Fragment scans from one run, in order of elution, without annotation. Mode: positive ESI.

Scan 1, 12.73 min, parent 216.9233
m/z	I(rel) (%)
80.949	100
90.978	85
133.022	34
148.933	26
150.935	49

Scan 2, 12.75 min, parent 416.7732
m/z	I(rel) (%)
80.949	100
82.945	19
90.978	12
119.090	15
132.982	9
135.004	8
153.049	11
163.000	10
180.874	12
184.887	19
190.900	26
195.101	9
206.892	7
242.849	9
247.038	7
248.866	7
255.131	10
256.809	7
273.078	7
289.109	9
302.821	11
330.991	9
357.124	11
357.154	9
370.908	7
372.921	13
414.286	12
415.223	37

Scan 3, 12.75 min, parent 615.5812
m/z	I(rel) (%)
87.045	2
87.978	2
90.977	2
156.099	2
216.922	2
225.105	2
236.926	2
257.153	2
266.847	1
277.142	2
287.169	2
304.976	2
318.877	2
326.781	1
328.978	2
341.032	2
370.219	1
383.094	2
424.204	1
430.866	2
431.828	2
439.163	1
569.481	1
609.252	2
611.870	4
612.900	2
613.986	2
615.576	100

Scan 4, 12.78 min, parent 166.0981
m/z	I(rel) (%)
80.949	21
107.058	7
124.087	52
125.022	12
125.071	5
166.102	100

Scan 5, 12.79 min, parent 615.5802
m/z	I(rel) (%)
80.943	3
90.977	4
149.135	3
150.984	2
214.975	3
218.921	3
242.842	3
278.936	3
306.831	3
327.152	3
331.160	3
338.134	3
361.035	3
382.734	2
385.184	3
403.004	2
410.746	2
487.021	3
515.331	2
574.728	3
598.495	3
606.337	3
611.344	3
611.890	5
612.400	6
612.488	2
613.298	3
615.579	100

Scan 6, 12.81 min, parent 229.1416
m/z	I(rel) (%)
118.058	7
118.963	8
119.979	15
120.963	6
145.954	5
157.101	6
158.962	8
159.968	9
163.962	12
170.965	7
172.078	5
186.985	10
224.990	7
229.141	100

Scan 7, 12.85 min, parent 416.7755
m/z	I(rel) (%)
80.948	100
90.979	8
135.008	26
136.006	10
137.057	7
147.014	15
184.888	9
190.884	10
190.903	18
200.864	12
208.904	8
250.933	7
253.002	16
258.929	11
259.015	9
261.106	8
299.112	8
332.156	11
342.770	11
346.827	9
346.981	8
347.253	10
371.265	11
372.989	12
388.887	13
414.332	8
415.197	34
415.273	36

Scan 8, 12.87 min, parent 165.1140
m/z	I(rel) (%)
80.946	12
124.089	44
125.092	11
145.956	7
148.085	9
149.092	15
165.117	100

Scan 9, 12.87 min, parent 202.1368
m/z	I(rel) (%)
107.944	14
120.030	7
120.060	100
122.056	6
132.080	10
156.977	12
177.958	11
185.044	11

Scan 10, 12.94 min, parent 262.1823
m/z	I(rel) (%)
123.116	4
134.961	5
152.061	4
158.977	7
161.101	4
179.120	5
182.870	7
189.087	5
204.989	3
206.125	4
216.160	4
217.982	9
221.176	5
236.110	8
245.151	4
245.885	4
262.182	100

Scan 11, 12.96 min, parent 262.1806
m/z	I(rel) (%)
80.950	5
82.946	6
134.998	6
142.951	7
148.030	3
159.003	4
164.087	7
184.885	5
188.109	5
189.088	6
193.004	6
202.120	5
214.016	4
230.136	5
251.910	3
262.182	100

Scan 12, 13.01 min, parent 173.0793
m/z	I(rel) (%)
116.076	10
131.082	12
151.942	5
158.075	10
173.076	100

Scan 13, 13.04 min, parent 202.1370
m/z	I(rel) (%)
120.057	65
121.025	5
122.053	11
133.977	25
159.116	8
161.073	7
177.982	22
179.983	9
202.137	100

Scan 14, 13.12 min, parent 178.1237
m/z	I(rel) (%)
119.052	29
124.080	8
135.104	14
135.926	8
159.977	14
162.098	10
178.125	100

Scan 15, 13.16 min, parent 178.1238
m/z	I(rel) (%)
80.946	6
119.053	10
135.927	6
138.102	5
149.094	6
153.099	4
153.937	9
178.124	100

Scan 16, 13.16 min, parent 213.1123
m/z	I(rel) (%)
97.104	6
111.118	6
130.087	76
131.087	14
153.167	11
170.117	8
170.193	39
213.112	100

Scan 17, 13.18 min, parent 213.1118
m/z	I(rel) (%)
76.982	5
121.025	9
130.087	84
131.089	18
170.194	34
213.115	100

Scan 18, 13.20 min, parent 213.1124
m/z	I(rel) (%)
129.028	7
130.087	100
131.094	8
170.191	8
171.115	11
171.191	8
180.141	8
182.094	10
196.124	8
198.117	7
199.084	7
213.111	62

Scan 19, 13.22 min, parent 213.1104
m/z	I(rel) (%)
111.079	8
130.067	9
130.089	82
146.087	12
147.037	9
171.192	6
195.126	13
213.113	100

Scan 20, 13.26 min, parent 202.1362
m/z	I(rel) (%)
80.948	5
82.944	15
100.073	3
115.978	5
118.086	8
120.057	82
128.139	9
135.003	30
135.942	4
151.993	9
159.000	8
162.914	5
180.952	8
180.992	4
188.126	10
197.995	4
202.137	100

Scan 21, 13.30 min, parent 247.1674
m/z	I(rel) (%)
80.948	34
83.060	10
124.086	100
125.087	5
135.092	8
148.091	22
165.110	12
206.056	16
230.148	7
231.109	11

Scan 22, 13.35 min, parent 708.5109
m/z	I(rel) (%)
158.961	5
206.896	7
241.948	5
327.077	30
328.088	5
358.727	6
383.139	15
384.144	13
439.206	44
440.203	15
441.207	5
495.268	64
496.278	24
551.328	47
552.336	32
553.324	6
579.988	5
607.391	86
608.398	12
637.330	5
663.453	100
664.463	34
665.477	7
677.360	5
704.983	5
705.391	5
705.438	5
708.512	66

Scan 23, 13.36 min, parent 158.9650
m/z	I(rel) (%)
90.978	100
91.984	15
115.979	5
118.944	4
158.963	14

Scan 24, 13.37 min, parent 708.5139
m/z	I(rel) (%)
140.069	11
201.164	7
327.078	21
342.783	7
343.770	6
363.178	12
383.138	13
384.146	6
439.206	67
440.207	22
495.268	71
496.272	29
504.783	7
551.325	88
552.330	20
607.392	57
608.396	29
663.459	81
663.539	8
664.461	31
665.458	12
666.487	8
668.776	7
686.454	10
705.425	17
705.462	20
706.457	8
708.512	100

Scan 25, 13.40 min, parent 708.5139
m/z	I(rel) (%)
162.994	6
184.075	9
216.926	6
307.018	8
327.082	13
363.174	8
368.773	6
383.144	13
384.148	9
439.203	46
440.205	9
495.166	5
495.264	41
496.273	12
497.275	5
551.337	64
552.338	18
607.388	63
608.396	18
609.394	5
663.463	60
665.736	5
675.947	7
689.061	6
705.462	17
706.447	7
706.471	8
708.516	100

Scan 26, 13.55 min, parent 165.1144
m/z	I(rel) (%)
83.062	21
122.083	9
124.087	39
125.073	14
148.087	10
165.112	100

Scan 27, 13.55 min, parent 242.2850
m/z	I(rel) (%)
82.943	4
90.977	23
114.129	5
125.031	7
161.082	8
199.083	5
201.057	6
242.286	100

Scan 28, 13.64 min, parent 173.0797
m/z	I(rel) (%)
90.978	11
131.927	10
154.069	8
157.068	5
173.078	100

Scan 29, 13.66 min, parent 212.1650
m/z	I(rel) (%)
97.099	5
99.053	7
111.119	12
112.122	5
130.088	100
131.089	11
135.097	7
152.012	5
153.165	14
154.168	5
170.198	8
212.166	72

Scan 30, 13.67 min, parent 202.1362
m/z	I(rel) (%)
120.059	76
135.003	9
159.089	9
177.985	17
178.987	9
195.996	7
202.137	100

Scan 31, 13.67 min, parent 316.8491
m/z	I(rel) (%)
80.949	100
90.977	21
96.924	11
136.046	10
148.934	20
150.931	8
158.966	8
162.999	6
181.951	9
190.899	12
232.123	9
250.871	4
251.013	13
269.942	9
272.802	6
275.039	11
278.798	6
315.107	6

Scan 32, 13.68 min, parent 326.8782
m/z	I(rel) (%)
80.949	17
82.948	10
87.976	9
90.978	44
123.937	10
126.052	14
135.001	21
158.963	100
171.103	10
174.018	14
191.013	11
191.904	10
196.004	12
198.993	13
208.889	9
210.880	10
212.040	14
213.144	11
239.984	11
240.883	10
258.959	10
258.989	11
260.948	9
261.908	9
269.152	18
284.022	10
325.161	24
325.317	9

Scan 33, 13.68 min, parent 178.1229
m/z	I(rel) (%)
119.044	7
150.135	9
151.035	7
178.125	100

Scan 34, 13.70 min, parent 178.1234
m/z	I(rel) (%)
80.949	11
119.035	11
119.053	23
146.075	5
161.084	9
178.125	100

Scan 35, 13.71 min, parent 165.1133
m/z	I(rel) (%)
80.950	18
119.970	5
122.084	9
123.094	10
124.089	43
148.089	10
165.115	100

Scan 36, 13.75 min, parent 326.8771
m/z	I(rel) (%)
90.978	40
124.087	16
132.987	16
134.994	11
139.080	15
144.099	13
158.965	100
172.103	12
184.169	16
184.894	28
211.102	12
237.106	16
240.883	12
241.866	12
242.846	13
242.922	15
244.884	11
260.103	14
260.814	18
261.895	38
262.898	31
267.066	17
277.147	12
281.905	30
283.057	11
285.105	15
321.853	25
325.146	11

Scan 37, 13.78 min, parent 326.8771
m/z	I(rel) (%)
90.978	100
106.951	10
129.074	8
138.911	8
158.965	88
180.972	8
184.099	12
186.224	9
190.974	8
191.899	8
194.075	7
197.077	8
198.862	8
210.028	7
224.973	9
230.896	7
243.886	7
255.119	10
259.113	8
260.950	9
261.906	23
267.127	10
279.892	10
283.146	13
284.688	12
284.915	8
324.290	7
325.333	8

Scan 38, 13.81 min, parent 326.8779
m/z	I(rel) (%)
80.947	24
90.978	100
124.038	9
127.145	14
135.004	22
140.902	12
158.964	81
159.967	10
181.083	11
203.061	15
207.127	16
218.926	12
243.116	9
258.006	9
261.901	11
264.895	18
266.972	10
267.050	12
271.106	9
280.911	12
284.166	13
286.895	10
325.043	13
325.136	10
325.165	19
325.227	10
325.282	15
325.325	29

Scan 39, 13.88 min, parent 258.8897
m/z	I(rel) (%)
80.954	16
86.888	5
89.063	13
90.976	100
124.965	8
186.086	12
189.102	10
191.023	12
191.927	10
200.980	15
203.096	6
218.130	15
234.999	12
257.118	6
257.130	8

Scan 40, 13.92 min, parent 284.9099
m/z	I(rel) (%)
80.948	100
82.947	35
83.085	15
90.976	28
114.129	10
138.906	10
146.982	10
158.964	15
165.919	12
189.962	9
210.101	14
216.922	97
217.083	10
226.132	8
233.901	14
237.149	9
240.234	12
241.281	19
243.193	11
243.895	21
245.876	14
251.160	9
258.888	28
261.898	18
266.210	13
279.898	14
283.282	21

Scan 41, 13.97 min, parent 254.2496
m/z	I(rel) (%)
125.132	11
135.004	9
138.913	14
171.096	15
172.101	11
184.890	20
212.234	22
254.248	100

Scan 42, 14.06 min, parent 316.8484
m/z	I(rel) (%)
80.948	100
81.073	14
82.937	7
90.974	11
133.988	9
187.063	9
196.863	7
237.109	11
247.101	7
253.864	11
257.967	12
259.134	7
269.878	24
298.971	10
314.992	11
315.116	9

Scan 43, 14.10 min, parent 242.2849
m/z	I(rel) (%)
86.106	10
107.969	18
142.163	11
159.095	8
171.159	9
175.034	10
177.097	7
180.077	6
185.062	8
225.147	10
242.289	100

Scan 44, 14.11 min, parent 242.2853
m/z	I(rel) (%)
85.098	3
90.973	5
107.968	7
125.035	6
142.155	3
172.980	5
176.957	4
178.098	9
196.972	8
220.876	6
220.958	5
242.286	100

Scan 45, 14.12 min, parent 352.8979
m/z	I(rel) (%)
80.947	68
90.962	12
90.975	26
135.008	22
136.046	7
137.060	10
157.083	8
158.969	21
162.007	10
198.864	14
208.892	12
208.963	18
216.028	10
216.924	100
218.919	22
226.951	31
236.969	13
238.141	14
254.132	11
254.936	13
285.038	12
291.163	8
295.082	11
295.977	9
311.005	8
314.283	8
351.177	8
351.244	10

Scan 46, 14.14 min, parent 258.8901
m/z	I(rel) (%)
90.977	100
120.085	14
122.067	11
132.985	15
190.048	8
194.957	9
198.101	11
198.153	9
217.118	11
217.165	17
241.214	13
257.121	28
257.214	10

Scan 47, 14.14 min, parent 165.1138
m/z	I(rel) (%)
80.949	12
83.060	9
84.046	8
98.919	11
119.976	5
121.973	7
124.089	40
147.094	9
165.116	100

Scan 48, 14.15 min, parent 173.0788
m/z	I(rel) (%)
86.073	12
98.059	7
104.996	7
126.103	9
131.082	7
148.976	5
149.944	7
150.980	6
154.121	7
173.078	100

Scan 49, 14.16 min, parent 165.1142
m/z	I(rel) (%)
83.062	7
96.091	7
107.966	6
121.078	6
123.091	3
124.113	6
125.082	12
137.063	7
148.084	6
149.083	8
165.112	100

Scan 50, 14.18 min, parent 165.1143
m/z	I(rel) (%)
80.950	7
107.049	9
118.967	7
119.976	9
123.965	5
125.087	10
137.104	11
144.026	6
148.079	7
148.100	18
150.066	6
153.976	8
165.116	100

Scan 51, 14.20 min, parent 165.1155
m/z	I(rel) (%)
80.949	8
96.925	12
119.956	8
124.039	10
124.089	48
147.096	10
147.984	9
149.099	10
165.114	100

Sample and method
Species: Mus musculus
Instrument: Bruker impact HD (Q-TOF)
Study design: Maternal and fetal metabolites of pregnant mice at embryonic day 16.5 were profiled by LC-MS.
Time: embryonic day 16.5
Data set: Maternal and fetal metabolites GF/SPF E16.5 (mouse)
